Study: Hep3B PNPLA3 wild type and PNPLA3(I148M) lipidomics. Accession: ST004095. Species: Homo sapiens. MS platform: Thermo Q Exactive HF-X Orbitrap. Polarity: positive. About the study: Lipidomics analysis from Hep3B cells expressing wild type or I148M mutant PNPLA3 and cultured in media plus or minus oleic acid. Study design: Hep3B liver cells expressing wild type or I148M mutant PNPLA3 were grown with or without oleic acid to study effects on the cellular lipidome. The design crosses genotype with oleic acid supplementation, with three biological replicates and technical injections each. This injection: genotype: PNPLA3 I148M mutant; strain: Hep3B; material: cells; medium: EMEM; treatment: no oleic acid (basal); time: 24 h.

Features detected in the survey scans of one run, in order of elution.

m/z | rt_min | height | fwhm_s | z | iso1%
903.6535 | 15.79 | 1.4e6 | 13 | 1 | 56
814.7590 | 15.79 | 1.2e6 | 12 | - | -
688.5864 | 15.79 | 1.1e6 | 5 | 1 | 39
819.6927 | 15.79 | 1.1e6 | 11 | 1 | 45
821.5299 | 15.79 | 1.1e6 | 10 | - | -
1626.3619 | 15.79 | 9.6e5 | 6 | 1 | 92
897.6359 | 15.79 | 8.4e5 | 11 | 1 | 46
857.7198 | 15.79 | 7.7e5 | 11 | 1 | 59
939.8471 | 15.81 | 1.5e6 | 9 | 1 | 79
836.1692 | 15.81 | 9.0e5 | 7 | - | -
203.4172 | 15.81 | 8.4e5 | 14 | - | -
971.6406 | 15.81 | 8.0e5 | 10 | 1 | 49
795.6735 | 15.81 | 7.6e5 | 16 | 1 | 67
796.5837 | 15.82 | 1.2e6 | 8 | 1 | 56
633.5802 | 15.82 | 1.0e6 | 10 | 1 | 54
822.5967 | 15.82 | 7.0e5 | 6 | - | -
631.5269 | 15.84 | 1.9e6 | 5 | 1 | 32
626.5716 | 15.84 | 1.3e6 | 10 | 1 | 44
826.6759 | 15.84 | 9.0e5 | 6 | 1 | 76
1444.2041 | 15.84 | 6.0e5 | 6 | 1 | 94
820.5157 | 15.85 | 1.5e6 | 14 | - | -
807.9311 | 15.85 | 9.7e5 | 14 | - | -
659.5975 | 15.85 | 6.7e5 | 14 | 1 | 53
774.6376 | 15.87 | 3.3e6 | 23 | - | -
657.5432 | 15.87 | 1.3e6 | 5 | - | -
848.6157 | 15.88 | 6.4e6 | 7 | 1 | 59
1122.7874 | 15.88 | 4.6e6 | 6 | 1 | 67
664.6351 | 15.88 | 3.0e6 | 6 | - | -
658.5524 | 15.88 | 2.1e6 | 6 | 1 | 37
813.6142 | 15.88 | 1.9e6 | 12 | - | -
685.5167 | 15.88 | 1.3e6 | 6 | 1 | 55
652.5880 | 15.88 | 1.2e6 | 6 | 1 | 41
1355.8762 | 15.88 | 1.2e6 | 5 | 1 | 84
1382.9243 | 15.88 | 8.8e5 | 6 | 1 | 85
1139.8134 | 15.88 | 8.8e5 | 6 | 1 | 83
1262.1682 | 15.88 | 8.3e5 | 5 | 1 | 121
1144.7709 | 15.88 | 7.5e5 | 5 | 1 | 53
584.5763 | 15.88 | 7.5e5 | 5 | - | -
1251.1183 | 15.88 | 7.2e5 | 6 | 1 | 86
1225.1012 | 15.88 | 7.1e5 | 3 | 1 | 77
647.5608 | 15.88 | 6.7e5 | 7 | 1 | 61
813.5424 | 15.88 | 6.5e5 | 14 | - | -
1387.8798 | 15.88 | 6.0e5 | 5 | 1 | 69
664.5876 | 15.90 | 4.1e6 | 6 | - | -
669.5431 | 15.90 | 3.1e6 | 6 | 1 | 39
748.5844 | 15.90 | 2.3e6 | 6 | 1 | 38
690.6033 | 15.90 | 2.1e6 | 6 | 1 | 54
584.4730 | 15.90 | 1.2e6 | 335 | - | -
1365.8979 | 15.90 | 1.2e6 | 6 | 1 | 107
605.5118 | 15.90 | 1.1e6 | 6 | 1 | 29
695.5584 | 15.90 | 1.1e6 | 6 | 1 | 52
600.5559 | 15.90 | 7.4e5 | 6 | - | -
1289.1289 | 15.90 | 7.2e5 | 5 | 1 | 97
766.6553 | 15.91 | 6.6e6 | 5 | 1 | 54
806.6480 | 15.91 | 6.5e6 | 6 | 1 | 54
1178.8131 | 15.93 | 2.7e6 | 5 | 1 | 58
658.5099 | 15.93 | 1.6e6 | 326 | - | -
872.6436 | 15.93 | 1.2e6 | 18 | 1 | 63
717.6155 | 15.93 | 1.1e6 | 12 | - | -
1154.8154 | 15.93 | 6.0e5 | 5 | - | -
716.6181 | 15.94 | 1.4e6 | 5 | - | -
214.3956 | 15.94 | 6.2e5 | 31 | - | -
824.6524 | 15.99 | 5.3e6 | 19 | 1 | 54
838.6297 | 16.00 | 2.9e6 | 26 | - | -
864.6459 | 16.00 | 2.0e6 | 21 | 1 | 54
876.6457 | 16.00 | 1.4e6 | 8 | 1 | 75
819.6543 | 16.00 | 1.2e6 | 26 | - | -
840.7025 | 16.05 | 2.3e6 | 22 | 1 | 28
839.6334 | 16.05 | 1.5e6 | 25 | - | -
806.6057 | 16.06 | 7.8e5 | 5 | 1 | 57
850.6686 | 16.08 | 4.3e6 | 23 | - | -
787.7540 | 16.08 | 8.5e5 | 20 | 1 | 53
890.6627 | 16.08 | 8.1e5 | 20 | 1 | 65
986.8850 | 16.08 | 7.3e5 | 130 | - | -
920.6372 | 16.11 | 8.4e5 | 13 | - | -
593.5977 | 16.12 | 4.8e6 | 11 | 1 | 42
818.6535 | 16.12 | 4.7e6 | 28 | - | -
839.7002 | 16.12 | 3.9e6 | 20 | - | -
851.6733 | 16.12 | 2.5e6 | 20 | 1 | 26
615.5799 | 16.12 | 8.3e5 | 12 | - | -
1339.8829 | 16.14 | 5.4e6 | 6 | 1 | 92
1361.8642 | 16.14 | 2.6e6 | 6 | 1 | 74
678.6507 | 16.14 | 2.4e6 | 6 | 1 | 34
894.6859 | 16.14 | 1.3e6 | 20 | - | -
672.5679 | 16.14 | 1.2e6 | 5 | 1 | 40
918.6932 | 16.14 | 7.4e5 | 26 | - | -
1356.9088 | 16.15 | 3.9e6 | 5 | 1 | 77
892.6788 | 16.18 | 6.1e6 | 19 | 1 | 62
832.6636 | 16.18 | 3.2e6 | 6 | 1 | 56
646.6119 | 16.18 | 9.8e5 | 6 | - | -
794.6053 | 16.18 | 8.4e5 | 6 | 1 | 54
630.6184 | 16.18 | 8.0e5 | 6 | 1 | 58
664.6227 | 16.18 | 7.9e5 | 5 | - | -
810.6847 | 16.19 | 6.2e6 | 5 | 1 | 48
1152.7980 | 16.19 | 4.6e6 | 6 | 1 | 85
792.6724 | 16.19 | 1.8e6 | 6 | - | -
793.6742 | 16.19 | 1.6e6 | 13 | 1 | 36
716.6196 | 16.19 | 9.3e5 | 5 | - | -
721.5747 | 16.19 | 8.6e5 | 5 | 1 | 51
598.5923 | 16.19 | 7.3e5 | 6 | 1 | 55
1174.7791 | 16.19 | 6.8e5 | 4 | 1 | 76
690.6030 | 16.21 | 1.7e6 | 6 | 1 | 63
1162.8187 | 16.22 | 3.0e6 | 6 | 1 | 86
695.5581 | 16.22 | 1.3e6 | 6 | 1 | 61
1179.8464 | 16.22 | 6.7e5 | 7 | 1 | 71
341.3050 | 16.24 | 6.3e5 | 5 | - | -
669.5427 | 16.25 | 2.1e6 | 5 | 1 | 47
664.5875 | 16.25 | 1.8e6 | 5 | - | -
685.5172 | 16.25 | 8.6e5 | 4 | 1 | 53
652.6228 | 16.25 | 7.1e5 | 5 | 1 | 44
1027.9123 | 16.27 | 1.1e6 | 46 | - | -
794.6410 | 16.28 | 8.0e5 | 25 | 1 | 55
1309.8719 | 16.28 | 6.3e5 | 6 | 1 | 101
766.6555 | 16.30 | 2.1e6 | 11 | 1 | 63
838.6796 | 16.30 | 6.1e5 | 10 | - | -
980.2781 | 16.33 | 6.8e6 | 6 | - | -
682.6113 | 16.33 | 1.7e6 | 5 | - | -
660.6288 | 16.33 | 1.6e6 | 5 | 1 | 47
771.6100 | 16.33 | 1.2e6 | 11 | - | -
824.6973 | 16.33 | 1.2e6 | 5 | 1 | 41
981.2788 | 16.34 | 6.8e6 | 6 | 1 | 86
590.5869 | 16.34 | 2.7e6 | 11 | 1 | 43
608.5976 | 16.34 | 2.6e6 | 11 | 1 | 43
630.5793 | 16.34 | 2.6e6 | 9 | 1 | 49
837.6772 | 16.34 | 1.6e6 | 14 | - | -
642.6191 | 16.34 | 1.3e6 | 6 | 1 | 49
740.6396 | 16.34 | 1.1e6 | 10 | 1 | 42
1007.2890 | 16.34 | 1.0e6 | 6 | 1 | 73
652.6341 | 16.34 | 7.0e5 | 8 | 1 | 35
745.5993 | 16.36 | 7.3e5 | 12 | - | -
896.6376 | 16.36 | 6.7e5 | 14 | 1 | 82
707.4909 | 16.36 | 6.6e5 | 31 | - | -
801.6205 | 16.37 | 1.2e6 | 10 | - | -
813.7748 | 16.37 | 6.2e5 | 17 | - | -
572.5765 | 16.39 | 7.1e5 | 6 | 1 | 55
716.6187 | 16.40 | 8.5e5 | 8 | - | -
990.7444 | 16.42 | 1.2e6 | 7 | 1 | 67
939.8484 | 16.43 | 3.5e6 | 8 | 1 | 78
866.6628 | 16.43 | 1.6e6 | 20 | 1 | 62
956.8756 | 16.43 | 8.6e5 | 7 | 1 | 62
1268.0963 | 16.45 | 5.3e6 | 6 | 1 | 91
661.5166 | 16.45 | 5.3e6 | 6 | 1 | 45
605.5502 | 16.45 | 4.9e6 | 10 | 1 | 42
868.6784 | 16.45 | 3.1e6 | 38 | 1 | 57
852.6428 | 16.45 | 1.6e6 | 7 | 1 | 60
1263.1416 | 16.45 | 9.9e5 | 4 | 1 | 87
1284.0711 | 16.45 | 6.2e5 | 5 | 1 | 110
367.3206 | 16.46 | 7.6e6 | 5 | 1 | 25
1294.1114 | 16.46 | 3.8e6 | 5 | 1 | 96
846.6219 | 16.46 | 3.3e6 | 16 | 1 | 51
1118.7923 | 16.46 | 1.9e6 | 5 | 1 | 64
815.6370 | 16.46 | 9.4e5 | 11 | - | -
1177.8306 | 16.46 | 6.7e5 | 5 | 1 | 74
919.8790 | 16.46 | 6.3e5 | 10 | 1 | 76
1153.8295 | 16.48 | 6.1e6 | 5 | 1 | 69
1158.7848 | 16.48 | 3.6e6 | 5 | 1 | 77
687.5329 | 16.48 | 3.2e6 | 5 | 1 | 43
631.5653 | 16.48 | 2.7e6 | 6 | 1 | 57
832.6215 | 16.48 | 2.0e6 | 6 | 1 | 59
632.6337 | 16.48 | 1.8e6 | 5 | 1 | 47
1320.1254 | 16.48 | 1.0e6 | 4 | 1 | 91
696.6277 | 16.48 | 6.5e5 | 4 | - | -
648.6284 | 16.51 | 2.2e6 | 5 | 1 | 47
630.6183 | 16.51 | 1.7e6 | 5 | 1 | 43
670.6083 | 16.51 | 8.8e5 | 6 | 1 | 65
862.6310 | 16.51 | 8.5e5 | 6 | 1 | 59
678.6510 | 16.52 | 8.4e5 | 6 | - | -
616.6027 | 16.54 | 7.6e6 | 5 | 1 | 49
313.2735 | 16.54 | 6.8e6 | 10 | 1 | 18
579.5345 | 16.54 | 6.8e6 | 5 | 1 | 47
635.5011 | 16.54 | 4.7e6 | 6 | 1 | 40
339.2892 | 16.54 | 3.3e6 | 10 | 1 | 23
780.6710 | 16.54 | 3.1e6 | 6 | 1 | 44
656.5954 | 16.54 | 3.0e6 | 6 | - | -
1211.1098 | 16.54 | 2.1e6 | 5 | 1 | 74
820.6619 | 16.54 | 2.0e6 | 7 | 1 | 48
1237.1246 | 16.54 | 1.1e6 | 5 | 1 | 96
1253.1334 | 16.54 | 9.0e5 | 7 | 1 | 86
1232.0395 | 16.54 | 7.9e5 | 5 | 1 | 103
678.6029 | 16.54 | 6.4e5 | 5 | 1 | 44
1242.0808 | 16.55 | 5.1e6 | 6 | 1 | 87
830.7080 | 16.55 | 2.8e6 | 5 | 1 | 37
854.7073 | 16.55 | 2.4e6 | 5 | 1 | 54
965.8636 | 16.55 | 7.6e5 | 10 | 1 | 72
790.6867 | 16.57 | 3.2e6 | 16 | 1 | 27
1293.8773 | 16.57 | 8.3e5 | 5 | 1 | 71
732.5895 | 16.60 | 7.0e5 | 10 | 1 | 47
826.6311 | 16.63 | 1.7e6 | 7 | 1 | 47
1028.9171 | 16.63 | 1.0e6 | 46 | 1 | 43
692.6180 | 16.63 | 7.2e5 | 9 | 1 | 71
729.6602 | 16.64 | 2.7e6 | 185 | - | -
724.6049 | 16.64 | 2.2e6 | 205 | - | -
758.6060 | 16.64 | 1.9e6 | 9 | 1 | 48
580.6027 | 16.67 | 1.8e6 | 5 | 1 | 42
850.6303 | 16.69 | 1.6e6 | 6 | 1 | 58
918.6950 | 16.69 | 9.4e5 | 20 | 1 | 66
654.6113 | 16.69 | 8.7e5 | 7 | 1 | 46
684.6511 | 16.69 | 6.9e5 | 5 | - | -
1318.2331 | 16.70 | 6.6e6 | 5 | 1 | 91
686.5849 | 16.70 | 4.7e6 | 6 | 1 | 44
612.6079 | 16.70 | 2.8e6 | 5 | 1 | 42
1296.2507 | 16.70 | 2.5e6 | 5 | 1 | 85
264.2685 | 16.70 | 1.2e6 | 6 | - | -
706.6813 | 16.70 | 9.8e5 | 6 | - | -
676.6713 | 16.70 | 9.5e5 | 6 | 1 | 43
826.6678 | 16.70 | 7.9e5 | 53 | - | -
707.7030 | 16.70 | 7.4e5 | 5 | 1 | 51
1302.2471 | 16.70 | 7.0e5 | 5 | 1 | 84
974.7500 | 16.72 | 2.6e6 | 5 | 1 | 57
654.6415 | 16.73 | 6.6e5 | 7 | - | -
857.6819 | 16.75 | 7.5e5 | 20 | 1 | 36
808.6213 | 16.76 | 3.0e6 | 7 | 1 | 52
838.6312 | 16.76 | 2.2e6 | 6 | 1 | 55
986.9140 | 16.76 | 8.5e5 | 5 | - | -
1025.9346 | 16.76 | 7.1e5 | 5 | 1 | 89
1011.9170 | 16.78 | 2.4e6 | 7 | 1 | 80
989.8618 | 16.78 | 1.7e6 | 6 | 1 | 74
947.9111 | 16.79 | 3.5e6 | 6 | 1 | 67
829.6967 | 16.79 | 2.3e6 | 6 | 1 | 26
810.6819 | 16.79 | 1.5e6 | 5 | 1 | 53
823.6668 | 16.82 | 1.8e6 | 16 | 1 | 50
856.6786 | 16.82 | 1.2e6 | 25 | - | -
760.6209 | 16.82 | 6.9e5 | 7 | 1 | 39
860.6939 | 16.84 | 2.0e6 | 5 | 1 | 54
838.7123 | 16.85 | 7.2e6 | 5 | 1 | 51
820.7026 | 16.85 | 1.7e6 | 5 | 1 | 52
628.5994 | 16.85 | 1.5e6 | 6 | 1 | 54
650.6572 | 16.85 | 1.1e6 | 6 | 1 | 46
634.6132 | 16.87 | 7.8e5 | 5 | 1 | 54
658.6489 | 16.87 | 7.3e5 | 6 | 1 | 35
666.6521 | 16.88 | 4.5e6 | 6 | 1 | 50
586.5920 | 16.88 | 1.2e6 | 4 | 1 | 38
1266.2018 | 16.88 | 1.1e6 | 4 | 1 | 102
660.5690 | 16.90 | 1.8e6 | 6 | 1 | 40
674.6451 | 16.91 | 1.9e6 | 6 | 1 | 52
696.6263 | 16.91 | 1.7e6 | 6 | 1 | 37
656.6340 | 16.91 | 1.6e6 | 6 | 1 | 45
671.5588 | 16.91 | 1.1e6 | 6 | 1 | 37
697.6607 | 16.91 | 6.2e5 | 6 | 1 | 46
1102.8046 | 16.91 | 6.1e5 | 13 | 1 | 74
723.6016 | 16.93 | 4.5e6 | 178 | - | -
1054.2971 | 16.95 | 3.6e6 | 6 | 1 | 95
828.6475 | 16.98 | 6.2e6 | 8 | 1 | 54
636.6288 | 16.99 | 1.7e6 | 6 | - | -
800.6510 | 16.99 | 1.4e6 | 17 | - | -
799.6395 | 16.99 | 1.1e6 | 6 | - | -
1150.8186 | 16.99 | 6.8e5 | 8 | 1 | 68
893.6813 | 16.99 | 6.5e5 | 36 | - | -
773.6219 | 17.04 | 7.9e5 | 6 | - | -
774.6342 | 17.04 | 6.9e5 | 10 | 1 | 44
768.6713 | 17.05 | 8.7e5 | 7 | 1 | 59
751.5637 | 17.05 | 8.4e5 | 7 | 1 | 66
829.7108 | 17.05 | 7.4e5 | 18 | - | -
698.6084 | 17.07 | 6.6e5 | 7 | - | -
1624.3868 | 17.08 | 6.5e5 | 4 | 1 | 104
654.6377 | 17.10 | 1.6e6 | 5 | 1 | 49
863.6987 | 17.10 | 1.3e6 | 16 | 1 | 44
1482.3010 | 17.10 | 7.1e5 | 4 | 1 | 106
1461.3207 | 17.10 | 7.0e5 | 4 | - | -
773.6547 | 17.10 | 6.3e5 | 5 | - | -
1318.2324 | 17.11 | 4.4e6 | 5 | 1 | 93
612.6077 | 17.11 | 2.1e6 | 5 | 1 | 51
1296.2507 | 17.11 | 1.4e6 | 5 | 1 | 84
1367.9124 | 17.11 | 1.1e6 | 5 | 1 | 97
1384.9408 | 17.11 | 7.0e5 | 5 | 1 | 75
1028.7879 | 17.11 | 6.2e5 | 7 | 1 | 89
686.5847 | 17.13 | 3.4e6 | 6 | 1 | 45
876.6852 | 17.13 | 1.6e6 | 26 | 1 | 57
684.6117 | 17.13 | 1.3e6 | 145 | - | -
262.2527 | 17.13 | 8.5e5 | 5 | - | -
944.7101 | 17.13 | 7.8e5 | 16 | 1 | 78
780.6255 | 17.13 | 7.7e5 | 6 | 1 | 57
383.3305 | 17.14 | 7.5e5 | 6 | - | -
662.6446 | 17.23 | 3.8e6 | 6 | 1 | 46
684.6278 | 17.23 | 2.9e6 | 6 | - | -
644.6341 | 17.23 | 2.7e6 | 6 | 1 | 58
624.6285 | 17.25 | 1.5e6 | 6 | 1 | 45
727.5634 | 17.25 | 1.4e6 | 14 | 1 | 48
706.6816 | 17.25 | 8.0e5 | 6 | 1 | 60
897.7118 | 17.25 | 7.3e5 | 42 | - | -
646.6110 | 17.25 | 6.3e5 | 6 | 1 | 39
776.6526 | 17.30 | 3.0e6 | 20 | 1 | 54
650.6424 | 17.30 | 1.1e6 | 6 | - | -
874.6277 | 17.30 | 7.8e5 | 4 | - | -
802.6721 | 17.31 | 2.5e6 | 16 | 1 | 38
892.6781 | 17.31 | 1.1e6 | 36 | - | -
698.6082 | 17.31 | 1.0e6 | 12 | - | -
651.6474 | 17.31 | 7.4e5 | 5 | - | -
905.6704 | 17.31 | 6.6e5 | 16 | - | -
878.6605 | 17.33 | 2.9e6 | 5 | 1 | 60
847.6774 | 17.33 | 1.5e6 | 20 | - | -
918.6925 | 17.33 | 1.2e6 | 15 | 1 | 69
866.6585 | 17.33 | 9.0e5 | 15 | 1 | 70
984.9047 | 17.34 | 5.1e6 | 4 | 1 | 80
1011.9166 | 17.34 | 4.3e6 | 6 | 1 | 83
989.8610 | 17.34 | 3.3e6 | 6 | 1 | 68
1026.9460 | 17.34 | 9.8e5 | 6 | - | -
947.9109 | 17.36 | 5.5e6 | 6 | 1 | 58
703.5663 | 17.36 | 1.5e6 | 10 | 1 | 40
874.6562 | 17.36 | 9.3e5 | 26 | - | -
1025.9321 | 17.36 | 9.1e5 | 5 | - | -
1247.1650 | 17.36 | 6.6e5 | 5 | - | -
879.7052 | 17.36 | 6.0e5 | 26 | - | -
701.5485 | 17.37 | 1.1e6 | 6 | - | -
696.5928 | 17.37 | 1.0e6 | 5 | 1 | 38
668.6548 | 17.37 | 9.9e5 | 5 | 1 | 56
369.3513 | 17.39 | 2.3e6 | 8 | 1 | 33
1164.8336 | 17.40 | 3.1e6 | 5 | 1 | 63
920.7090 | 17.40 | 2.6e6 | 18 | 1 | 61
725.6111 | 17.40 | 9.5e5 | 48 | - | -
815.6296 | 17.40 | 7.5e5 | 5 | - | -
1181.8605 | 17.40 | 6.4e5 | 5 | 1 | 76
852.6843 | 17.41 | 4.5e6 | 22 | 1 | 51
878.7008 | 17.41 | 1.1e6 | 35 | - | -
680.6663 | 17.43 | 2.6e6 | 7 | - | -
828.6462 | 17.45 | 2.6e6 | 6 | 1 | 54
1128.3148 | 17.45 | 2.0e6 | 5 | 1 | 99
624.6287 | 17.46 | 8.1e5 | 5 | 1 | 45
808.9337 | 17.46 | 7.3e5 | 13 | - | -
822.5507 | 17.46 | 6.4e5 | 12 | - | -
674.5827 | 17.48 | 1.6e6 | 9 | 1 | 49
1283.1576 | 17.49 | 7.6e6 | 6 | 1 | 87
668.6179 | 17.49 | 3.0e6 | 8 | - | -
673.5741 | 17.49 | 2.2e6 | 5 | - | -
818.6625 | 17.49 | 2.2e6 | 24 | - | -
1310.1675 | 17.49 | 2.2e6 | 6 | 1 | 105
1288.1126 | 17.49 | 2.2e6 | 6 | 1 | 82
844.7306 | 17.49 | 8.3e5 | 13 | - | -
1325.1954 | 17.49 | 6.8e5 | 6 | 1 | 65
395.3520 | 17.49 | 6.3e5 | 5 | - | -
1246.1620 | 17.50 | 2.4e6 | 6 | 1 | 80
826.7134 | 17.50 | 1.5e6 | 9 | 1 | 57
694.6342 | 17.50 | 1.5e6 | 9 | 1 | 60
600.6077 | 17.52 | 1.4e6 | 6 | 1 | 48
640.6015 | 17.52 | 8.5e5 | 4 | 1 | 50
724.6594 | 17.55 | 1.2e6 | 5 | - | -
383.3307 | 17.55 | 7.0e5 | 5 | - | -
819.6664 | 17.56 | 1.3e6 | 24 | 1 | 30
848.6905 | 17.56 | 6.4e5 | 14 | 1 | 64
995.9106 | 17.56 | 6.1e5 | 8 | 1 | 74
810.7182 | 17.58 | 8.1e5 | 5 | 1 | 51
634.6499 | 17.59 | 4.2e6 | 5 | 1 | 49
896.7074 | 17.59 | 1.4e6 | 28 | - | -
656.6319 | 17.59 | 9.3e5 | 4 | 1 | 42
822.6737 | 17.62 | 3.5e6 | 32 | - | -
894.6941 | 17.62 | 2.7e6 | 22 | 1 | 53
647.5588 | 17.62 | 2.4e6 | 5 | 1 | 41
644.6345 | 17.62 | 1.6e6 | 5 | 1 | 52
642.6034 | 17.62 | 1.3e6 | 5 | 1 | 42
725.6553 | 17.62 | 6.6e5 | 10 | 1 | 44
662.6446 | 17.64 | 2.1e6 | 4 | 1 | 66
854.6608 | 17.65 | 2.5e6 | 6 | 1 | 63
786.6379 | 17.67 | 8.3e5 | 7 | 1 | 51
720.6977 | 17.68 | 2.4e6 | 6 | 1 | 47
823.6770 | 17.68 | 2.0e6 | 33 | 1 | 35
816.6502 | 17.68 | 1.5e6 | 10 | 1 | 53
714.6164 | 17.68 | 1.2e6 | 5 | 1 | 31
856.7260 | 17.70 | 8.3e5 | 6 | 1 | 57
860.7344 | 17.70 | 6.6e5 | 6 | - | -
865.6879 | 17.72 | 7.5e5 | 6 | 1 | 39
861.7356 | 17.72 | 6.1e5 | 7 | - | -
608.6341 | 17.73 | 3.9e6 | 6 | 1 | 39
630.6164 | 17.73 | 7.4e5 | 6 | 1 | 41
638.6467 | 17.76 | 8.5e5 | 6 | 1 | 54
271.1515 | 17.78 | 1.2e6 | 122 | - | -
736.6452 | 17.78 | 1.0e6 | 12 | 1 | 58
710.6298 | 17.78 | 8.6e5 | 6 | 1 | 41
762.6614 | 17.79 | 1.0e6 | 20 | 1 | 56
1056.8207 | 17.81 | 1.2e6 | 9 | 1 | 73
1030.8047 | 17.81 | 1.2e6 | 11 | 1 | 65
1202.3346 | 17.87 | 1.2e6 | 5 | 1 | 102
880.6756 | 17.87 | 6.7e5 | 6 | 1 | 73
856.6775 | 17.89 | 1.9e6 | 7 | 1 | 49
656.6287 | 17.89 | 1.6e6 | 6 | 1 | 52
383.3307 | 17.89 | 1.4e6 | 7 | - | -
858.6933 | 17.89 | 9.8e5 | 40 | 1 | 53
696.5930 | 17.89 | 7.5e5 | 6 | 1 | 45
1322.2646 | 17.90 | 5.2e6 | 5 | 1 | 93
1300.2825 | 17.90 | 3.7e6 | 5 | 1 | 102
614.6236 | 17.90 | 3.5e6 | 5 | 1 | 51
688.6006 | 17.90 | 3.5e6 | 6 | 1 | 52
264.2684 | 17.90 | 1.6e6 | 5 | - | -
678.6870 | 17.90 | 1.4e6 | 5 | 1 | 47
246.1012 | 17.90 | 1.4e6 | 395 | - | -
1306.2755 | 17.90 | 9.2e5 | 4 | 1 | 75
708.6981 | 17.91 | 9.8e5 | 5 | - | -
836.7333 | 17.91 | 9.8e5 | 7 | 1 | 64
709.7191 | 17.91 | 7.7e5 | 5 | 1 | 61
884.7105 | 17.91 | 7.2e5 | 15 | - | -
822.7185 | 17.93 | 2.5e6 | 5 | 1 | 51
862.7097 | 17.95 | 2.1e6 | 5 | 1 | 48
660.6654 | 17.95 | 8.4e5 | 5 | 1 | 57
829.7167 | 17.96 | 5.2e6 | 21 | 1 | 59
217.1046 | 17.96 | 7.4e5 | 77 | - | -
812.6753 | 17.98 | 9.2e5 | 5 | - | -
839.6984 | 17.98 | 7.8e5 | 9 | - | -
735.5694 | 17.99 | 1.9e6 | 6 | 1 | 55
831.7220 | 18.01 | 8.5e5 | 23 | - | -
721.5804 | 18.01 | 7.4e5 | 6 | 1 | 41
888.7651 | 18.04 | 9.3e5 | 6 | 1 | 82
